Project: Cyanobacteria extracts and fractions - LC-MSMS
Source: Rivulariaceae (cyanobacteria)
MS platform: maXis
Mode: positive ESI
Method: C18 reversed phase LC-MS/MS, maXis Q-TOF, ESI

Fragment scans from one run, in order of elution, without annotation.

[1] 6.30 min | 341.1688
104.971 | 36 / 110.945 | 28 / 128.957 | 31 / 171.010 | 51 / 183.014 | 49 / 193.031 | 36 / 201.024 | 31 / 202.032 | 36 / 211.043 | 51 / 223.047 | 45 / 229.056 | 51 / 241.057 | 74 / 245.069 | 43 / 341.168 | 999

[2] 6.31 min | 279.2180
67.017 | 431 / 79.019 | 210 / 81.036 | 976 / 91.022 | 111 / 93.038 | 282 / 95.053 | 999 / 105.039 | 107 / 107.054 | 183 / 109.071 | 640 / 121.073 | 231 / 123.089 | 262 / 133.072 | 110 / 135.090 | 104 / 137.106 | 152

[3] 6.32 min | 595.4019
317.167 | 962 / 318.170 | 214 / 335.179 | 999 / 336.181 | 209 / 337.186 | 37

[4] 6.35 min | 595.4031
285.165 | 54 / 303.173 | 147 / 317.169 | 702 / 318.167 | 197 / 319.172 | 74 / 335.176 | 999 / 336.182 | 261 / 339.160 | 43 / 342.174 | 50 / 347.188 | 79 / 355.058 | 58 / 551.257 | 96 / 552.267 | 72 / 593.368 | 43

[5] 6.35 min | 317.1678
107.056 | 130 / 110.945 | 126 / 121.073 | 100 / 133.073 | 105 / 135.088 | 104 / 145.077 | 94 / 147.090 | 101 / 157.076 | 85 / 159.054 | 90 / 159.090 | 82 / 161.076 | 105 / 171.099 | 87 / 173.111 | 116 / 317.168 | 999

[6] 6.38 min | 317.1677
91.023 | 53 / 105.038 | 83 / 107.056 | 90 / 110.946 | 61 / 135.090 | 63 / 145.075 | 70 / 149.107 | 55 / 157.077 | 63 / 185.026 | 86 / 187.089 | 59 / 197.110 | 61 / 225.147 | 57 / 237.064 | 62 / 317.168 | 999

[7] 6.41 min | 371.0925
73.011 | 177 / 91.025 | 133 / 167.033 | 98 / 266.983 | 500 / 267.983 | 147 / 268.964 | 359 / 281.036 | 122 / 283.016 | 95 / 284.996 | 999 / 285.997 | 279 / 299.050 | 394 / 300.050 | 92 / 301.046 | 81 / 355.059 | 110

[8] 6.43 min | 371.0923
73.011 | 187 / 149.020 | 99 / 167.034 | 97 / 266.985 | 490 / 267.984 | 101 / 268.964 | 271 / 281.037 | 165 / 283.022 | 80 / 284.997 | 999 / 285.995 | 171 / 286.994 | 118 / 299.049 | 407 / 300.048 | 108 / 355.061 | 85

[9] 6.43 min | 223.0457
132.985 | 38 / 169.012 | 81 / 180.960 | 42 / 188.999 | 41 / 190.981 | 812 / 191.979 | 119 / 192.979 | 76 / 196.956 | 69 / 207.014 | 848 / 208.013 | 117 / 208.992 | 999 / 209.993 | 157 / 210.987 | 106 / 214.967 | 41

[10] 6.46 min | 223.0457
73.011 | 117 / 84.926 | 100 / 115.034 | 85 / 137.940 | 82 / 169.010 | 120 / 190.980 | 815 / 191.981 | 95 / 198.936 | 89 / 207.013 | 891 / 208.013 | 116 / 208.994 | 999 / 209.994 | 165 / 210.988 | 117 / 215.047 | 85

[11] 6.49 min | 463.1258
167.032 | 83 / 207.013 | 170 / 223.045 | 577 / 224.046 | 82 / 225.025 | 773 / 226.026 | 148 / 227.019 | 119 / 281.038 | 305 / 282.036 | 88 / 283.020 | 82 / 284.997 | 165 / 299.049 | 999 / 300.051 | 297 / 301.048 | 129

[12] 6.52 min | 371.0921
105.040 | 58 / 233.092 | 62 / 266.984 | 224 / 268.960 | 73 / 281.040 | 70 / 284.995 | 257 / 293.166 | 403 / 299.046 | 86 / 311.177 | 999 / 312.183 | 103 / 313.182 | 72 / 329.189 | 971 / 330.191 | 176 / 368.418 | 63

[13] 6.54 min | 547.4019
293.167 | 400 / 294.170 | 61 / 311.177 | 999 / 312.181 | 186 / 329.189 | 740 / 330.193 | 129

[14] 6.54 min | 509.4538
97.070 | 291 / 109.070 | 185 / 121.073 | 545 / 125.068 | 198 / 135.091 | 606 / 137.105 | 234 / 139.085 | 182 / 149.106 | 365 / 153.102 | 199 / 163.125 | 186 / 219.193 | 816 / 237.204 | 999 / 238.210 | 218 / 473.433 | 245

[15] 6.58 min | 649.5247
81.035 | 125 / 83.052 | 117 / 95.053 | 203 / 97.069 | 207 / 109.070 | 222 / 111.087 | 129 / 123.088 | 178 / 125.104 | 149 / 151.122 | 93 / 415.423 | 629 / 416.426 | 188 / 433.435 | 999 / 434.439 | 382 / 451.444 | 85

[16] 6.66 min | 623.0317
331.943 | 119 / 393.963 | 223 / 413.970 | 131 / 415.966 | 106 / 455.983 | 143 / 475.990 | 217 / 477.985 | 298 / 534.224 | 90 / 538.255 | 202 / 540.004 | 875 / 541.005 | 89 / 558.015 | 269 / 565.243 | 148 / 623.032 | 999

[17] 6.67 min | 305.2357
81.035 | 353 / 93.037 | 874 / 95.054 | 571 / 105.038 | 530 / 107.056 | 850 / 119.056 | 761 / 121.073 | 999 / 131.058 | 559 / 133.075 | 499 / 147.092 | 933 / 161.108 | 488 / 171.094 | 336 / 221.135 | 436 / 305.234 | 417

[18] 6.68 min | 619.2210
331.943 | 115 / 351.952 | 70 / 393.963 | 219 / 413.972 | 129 / 415.966 | 119 / 455.982 | 204 / 474.234 | 165 / 475.988 | 195 / 477.986 | 359 / 534.223 | 208 / 535.228 | 63 / 540.004 | 999 / 541.007 | 110 / 558.014 | 306

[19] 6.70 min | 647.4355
343.185 | 999 / 344.188 | 229 / 345.192 | 31 / 361.195 | 391 / 362.199 | 128

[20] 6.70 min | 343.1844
104.970 | 54 / 137.001 | 26 / 152.999 | 33 / 171.012 | 26 / 177.038 | 26 / 183.010 | 23 / 184.023 | 24 / 189.024 | 32 / 202.034 | 27 / 211.044 | 38 / 221.046 | 23 / 229.058 | 41 / 325.175 | 23 / 343.184 | 999

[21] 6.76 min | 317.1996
105.038 | 496 / 109.070 | 476 / 119.057 | 677 / 121.075 | 570 / 159.093 | 468 / 161.072 | 999 / 161.109 | 814 / 171.096 | 433 / 177.067 | 653 / 183.100 | 468 / 190.112 | 433 / 197.114 | 421 / 199.129 | 641 / 221.069 | 716

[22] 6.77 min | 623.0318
289.932 | 58 / 331.943 | 94 / 351.951 | 74 / 393.963 | 204 / 413.972 | 118 / 415.966 | 102 / 455.982 | 176 / 457.978 | 64 / 475.991 | 200 / 477.986 | 325 / 540.003 | 875 / 541.008 | 82 / 558.016 | 298 / 623.032 | 999

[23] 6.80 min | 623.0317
289.930 | 66 / 331.943 | 96 / 351.952 | 56 / 393.963 | 205 / 413.971 | 128 / 415.965 | 92 / 455.983 | 168 / 457.981 | 57 / 475.989 | 190 / 477.985 | 317 / 540.004 | 893 / 541.006 | 110 / 558.016 | 280 / 623.033 | 999

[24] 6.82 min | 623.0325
289.930 | 62 / 331.943 | 106 / 351.951 | 108 / 393.963 | 211 / 413.971 | 131 / 415.967 | 143 / 455.984 | 186 / 457.978 | 66 / 475.991 | 211 / 477.985 | 346 / 540.004 | 999 / 541.005 | 110 / 558.014 | 324 / 623.031 | 969

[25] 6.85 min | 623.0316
289.931 | 44 / 331.943 | 91 / 351.951 | 68 / 393.963 | 166 / 413.970 | 114 / 415.965 | 98 / 455.982 | 125 / 457.977 | 38 / 475.989 | 153 / 477.985 | 309 / 540.004 | 844 / 541.006 | 88 / 558.015 | 266 / 623.032 | 999

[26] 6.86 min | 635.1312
140.012 | 59 / 262.235 | 174 / 263.240 | 44 / 276.253 | 76 / 280.247 | 46 / 558.229 | 40 / 617.600 | 56 / 633.151 | 775 / 635.132 | 999

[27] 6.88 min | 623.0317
269.921 | 52 / 289.931 | 60 / 331.944 | 89 / 351.951 | 78 / 393.964 | 202 / 413.970 | 109 / 415.965 | 142 / 455.982 | 164 / 475.988 | 222 / 477.985 | 324 / 540.004 | 915 / 541.005 | 89 / 558.015 | 282 / 623.032 | 999

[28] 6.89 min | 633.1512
194.921 | 48 / 276.265 | 72 / 376.241 | 104 / 377.243 | 49 / 381.859 | 51 / 616.159 | 54 / 631.415 | 54 / 633.148 | 999

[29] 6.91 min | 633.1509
140.009 | 72 / 226.934 | 57 / 262.238 | 130 / 276.257 | 118 / 304.899 | 65 / 318.162 | 52 / 533.367 | 57 / 630.459 | 55 / 633.150 | 999

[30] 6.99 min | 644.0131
158.939 | 49 / 236.902 | 47 / 262.238 | 39 / 263.245 | 35 / 264.254 | 64 / 304.899 | 61 / 481.323 | 31 / 553.271 | 43 / 641.412 | 50 / 641.496 | 999 / 642.501 | 472 / 644.010 | 44

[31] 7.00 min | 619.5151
331.944 | 104 / 351.951 | 77 / 353.946 | 52 / 373.954 | 51 / 393.962 | 211 / 413.970 | 135 / 415.966 | 87 / 455.983 | 162 / 457.981 | 46 / 475.988 | 198 / 477.984 | 378 / 540.004 | 999 / 541.010 | 83 / 558.016 | 293

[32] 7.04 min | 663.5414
81.036 | 78 / 95.053 | 136 / 97.069 | 191 / 109.071 | 155 / 111.087 | 140 / 123.089 | 145 / 125.105 | 103 / 137.107 | 81 / 415.423 | 416 / 416.427 | 146 / 433.434 | 999 / 434.439 | 313 / 451.446 | 143 / 487.469 | 90

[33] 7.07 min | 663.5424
95.053 | 218 / 97.069 | 163 / 109.071 | 262 / 111.087 | 157 / 123.088 | 139 / 125.102 | 89 / 137.105 | 114 / 415.424 | 496 / 416.428 | 174 / 433.435 | 999 / 434.440 | 278 / 451.447 | 168 / 487.470 | 144 / 622.034 | 104

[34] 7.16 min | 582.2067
149.021 | 236 / 223.045 | 739 / 224.047 | 197 / 225.026 | 228 / 281.036 | 319 / 284.998 | 297 / 299.049 | 972 / 300.048 | 260 / 344.967 | 223 / 355.061 | 999 / 356.059 | 458 / 371.090 | 329 / 549.245 | 540 / 550.246 | 298

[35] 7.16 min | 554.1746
207.013 | 104 / 223.046 | 771 / 224.046 | 195 / 225.025 | 467 / 266.984 | 169 / 281.037 | 200 / 284.996 | 475 / 285.997 | 119 / 299.049 | 633 / 300.050 | 173 / 355.060 | 999 / 356.061 | 341 / 357.059 | 196 / 371.092 | 171

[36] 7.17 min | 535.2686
223.045 | 416 / 225.025 | 314 / 266.984 | 218 / 281.037 | 148 / 284.996 | 526 / 285.997 | 112 / 299.049 | 379 / 300.050 | 90 / 355.060 | 870 / 356.061 | 235 / 357.058 | 96 / 371.092 | 133 / 507.273 | 93 / 535.268 | 999

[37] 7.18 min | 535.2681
73.011 | 122 / 223.046 | 486 / 225.025 | 394 / 266.984 | 272 / 281.038 | 177 / 284.996 | 646 / 285.997 | 132 / 299.049 | 475 / 300.050 | 112 / 355.060 | 999 / 356.061 | 262 / 357.059 | 104 / 371.092 | 147 / 535.268 | 949

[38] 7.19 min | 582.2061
149.020 | 225 / 167.031 | 307 / 223.044 | 441 / 225.025 | 254 / 281.038 | 248 / 284.997 | 473 / 299.050 | 973 / 300.050 | 332 / 344.966 | 252 / 355.060 | 999 / 356.059 | 312 / 357.057 | 230 / 371.093 | 250 / 541.116 | 234

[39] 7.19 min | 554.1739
207.013 | 141 / 223.046 | 797 / 224.047 | 171 / 225.026 | 539 / 266.984 | 194 / 281.037 | 239 / 284.996 | 492 / 285.996 | 139 / 299.049 | 645 / 300.049 | 180 / 355.060 | 999 / 356.061 | 360 / 357.059 | 194 / 371.093 | 149

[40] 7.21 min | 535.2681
223.046 | 350 / 225.025 | 238 / 266.984 | 133 / 281.038 | 85 / 284.996 | 499 / 285.996 | 104 / 299.050 | 270 / 300.050 | 85 / 355.060 | 607 / 356.060 | 151 / 357.059 | 67 / 371.093 | 116 / 507.274 | 120 / 535.268 | 999

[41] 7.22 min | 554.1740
207.013 | 126 / 223.046 | 670 / 224.045 | 139 / 225.027 | 478 / 266.986 | 157 / 281.038 | 218 / 284.999 | 472 / 285.995 | 128 / 299.049 | 562 / 300.049 | 144 / 301.046 | 120 / 355.060 | 999 / 356.061 | 278 / 357.058 | 162

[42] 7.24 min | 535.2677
207.013 | 86 / 223.046 | 420 / 225.024 | 305 / 266.986 | 179 / 281.040 | 160 / 284.996 | 519 / 285.997 | 115 / 299.048 | 399 / 355.060 | 791 / 356.060 | 167 / 357.057 | 87 / 371.092 | 84 / 507.272 | 157 / 535.269 | 999

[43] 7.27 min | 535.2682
73.011 | 146 / 223.045 | 519 / 225.025 | 349 / 266.984 | 297 / 281.040 | 224 / 284.996 | 757 / 285.997 | 153 / 299.050 | 439 / 355.060 | 870 / 356.059 | 301 / 357.059 | 111 / 435.251 | 107 / 507.270 | 196 / 535.268 | 999

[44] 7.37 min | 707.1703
142.914 | 58 / 184.867 | 44 / 280.218 | 43 / 301.039 | 47 / 704.452 | 60 / 705.521 | 338 / 707.171 | 999

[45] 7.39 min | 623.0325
331.943 | 108 / 351.951 | 75 / 353.947 | 47 / 393.962 | 196 / 413.971 | 115 / 415.967 | 122 / 455.982 | 163 / 457.977 | 59 / 475.990 | 201 / 477.986 | 318 / 540.004 | 883 / 541.006 | 99 / 558.014 | 273 / 623.032 | 999

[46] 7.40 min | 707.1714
184.051 | 34 / 356.066 | 33 / 391.080 | 43 / 613.439 | 35 / 618.161 | 52 / 641.503 | 83 / 645.176 | 37 / 704.629 | 39 / 705.174 | 40 / 705.446 | 90 / 705.517 | 765 / 707.172 | 999

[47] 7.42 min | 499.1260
184.864 | 71 / 499.126 | 999

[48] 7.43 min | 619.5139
289.929 | 65 / 331.941 | 120 / 351.951 | 83 / 393.962 | 177 / 407.416 | 47 / 413.969 | 131 / 415.965 | 155 / 455.984 | 176 / 457.980 | 53 / 475.989 | 222 / 477.985 | 430 / 540.003 | 999 / 541.008 | 93 / 558.016 | 346

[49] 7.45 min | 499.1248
121.072 | 20 / 184.867 | 23 / 224.859 | 22 / 226.938 | 41 / 227.023 | 21 / 237.059 | 23 / 238.065 | 36 / 239.062 | 32 / 242.893 | 21 / 362.016 | 24 / 499.125 | 999

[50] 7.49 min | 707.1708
184.866 | 73 / 200.931 | 55 / 355.058 | 74 / 356.064 | 92 / 386.225 | 44 / 666.455 | 43 / 691.135 | 45 / 705.507 | 49 / 707.170 | 999

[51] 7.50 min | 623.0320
289.929 | 54 / 331.943 | 110 / 351.950 | 79 / 393.965 | 185 / 413.972 | 122 / 415.966 | 124 / 455.981 | 181 / 457.979 | 67 / 475.989 | 190 / 477.985 | 313 / 540.004 | 933 / 541.008 | 102 / 558.015 | 301 / 623.032 | 999

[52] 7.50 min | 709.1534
200.927 | 17 / 310.917 | 17 / 343.012 | 20 / 357.060 | 16 / 433.079 | 18 / 645.599 | 18 / 706.627 | 17 / 707.173 | 426 / 709.152 | 999

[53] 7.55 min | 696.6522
184.867 | 150 / 262.237 | 248 / 264.255 | 223 / 280.250 | 234 / 282.265 | 573 / 283.268 | 112 / 298.258 | 177 / 300.278 | 150 / 398.387 | 146 / 660.631 | 164 / 678.640 | 999 / 679.639 | 442 / 680.643 | 161 / 696.649 | 129

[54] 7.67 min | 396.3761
81.034 | 128 / 95.052 | 64 / 128.925 | 52 / 158.129 | 999 / 184.869 | 122 / 198.972 | 66 / 256.251 | 67 / 396.376 | 507

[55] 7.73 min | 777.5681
95.051 | 79 / 142.913 | 999 / 144.907 | 118 / 262.874 | 163 / 359.020 | 85 / 584.521 | 153 / 602.542 | 72 / 603.542 | 70 / 657.615 | 190 / 658.633 | 96 / 718.630 | 153 / 775.512 | 81 / 775.615 | 74 / 777.570 | 336

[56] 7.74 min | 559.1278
184.869 | 181 / 226.932 | 58 / 282.264 | 41 / 296.151 | 43 / 300.278 | 66 / 301.199 | 41 / 346.784 | 45 / 404.258 | 39 / 559.129 | 999

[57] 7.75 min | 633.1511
184.868 | 38 / 223.047 | 28 / 226.859 | 22 / 226.936 | 23 / 250.238 | 27 / 254.228 | 22 / 262.237 | 133 / 264.255 | 32 / 276.254 | 47 / 278.270 | 34 / 280.245 | 28 / 317.202 | 22 / 616.603 | 22 / 633.150 | 999

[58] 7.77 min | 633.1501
223.045 | 13 / 224.046 | 11 / 225.036 | 7 / 262.238 | 8 / 286.000 | 8 / 299.049 | 10 / 300.049 | 9 / 301.046 | 10 / 355.060 | 22 / 356.061 | 17 / 357.059 | 38 / 358.060 | 8 / 373.093 | 8 / 633.150 | 999

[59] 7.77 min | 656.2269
223.044 | 210 / 239.080 | 101 / 250.236 | 106 / 284.993 | 108 / 299.047 | 107 / 355.061 | 999 / 356.061 | 305 / 357.059 | 142 / 359.016 | 170 / 371.095 | 340 / 429.081 | 120 / 446.344 | 212 / 447.342 | 91 / 467.095 | 142

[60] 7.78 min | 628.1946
223.046 | 480 / 224.046 | 105 / 225.026 | 206 / 266.984 | 128 / 281.038 | 124 / 284.996 | 306 / 299.049 | 377 / 300.050 | 106 / 355.061 | 999 / 356.061 | 370 / 357.058 | 187 / 359.019 | 235 / 371.092 | 205 / 429.082 | 102
